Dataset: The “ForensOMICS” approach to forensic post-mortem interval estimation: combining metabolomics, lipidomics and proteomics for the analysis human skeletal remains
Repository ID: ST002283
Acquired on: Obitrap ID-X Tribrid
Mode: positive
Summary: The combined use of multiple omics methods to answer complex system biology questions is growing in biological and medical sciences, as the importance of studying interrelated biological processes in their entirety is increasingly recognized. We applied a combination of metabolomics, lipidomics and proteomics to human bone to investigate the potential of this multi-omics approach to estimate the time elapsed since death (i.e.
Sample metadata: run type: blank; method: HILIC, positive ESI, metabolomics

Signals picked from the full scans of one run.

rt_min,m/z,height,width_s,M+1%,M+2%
5.89,908.064,4.6e4,11,-,-
5.89,994.751,4.3e4,8,-,-
5.89,631.449,4.2e4,5,-,-
5.89,617.460,4.1e4,15,-,-
5.89,504.337,4.1e4,11,-,-
5.89,527.435,3.7e4,12,-,-
5.89,392.749,3.6e4,8,-,-
5.89,423.776,3.3e4,5,-,-
5.90,305.156,2.1e5,2,-,-
5.90,393.210,2.1e5,2,-,-
5.90,349.183,2.0e5,2,-,-
5.90,477.310,1.8e5,3,-,-
5.90,437.235,1.8e5,2,-,-
5.90,570.457,1.6e5,4,-,-
5.90,521.335,1.6e5,3,-,-
5.90,844.084,1.5e5,4,-,-
5.90,468.389,1.4e5,2,-,-
5.90,481.261,1.2e5,3,-,-
5.90,612.504,1.2e5,3,-,-
5.90,729.591,1.2e5,2,-,-
5.90,902.627,1.2e5,4,-,-
5.90,688.434,1.1e5,3,-,-
5.90,525.287,1.1e5,3,-,-
5.90,261.130,1.1e5,3,-,-
5.90,327.381,1.1e5,3,-,-
5.90,533.842,1.0e5,4,-,-
5.90,866.097,1.0e5,4,-,-
5.90,284.206,9.7e4,4,-,-
5.90,416.285,9.1e4,4,-,-
5.90,848.514,9.0e4,2,-,-
5.90,833.637,8.6e4,3,-,-
5.90,945.650,8.6e4,4,-,-
5.90,217.105,8.4e4,4,-,-
5.90,510.436,7.5e4,2,-,-
5.90,735.022,7.4e4,4,-,-
5.90,906.697,7.0e4,2,-,-
5.90,710.496,6.4e4,29,-,-
5.90,844.585,6.1e4,4,-,-
5.90,798.500,6.1e4,4,-,-
5.90,696.012,5.8e4,4,-,-
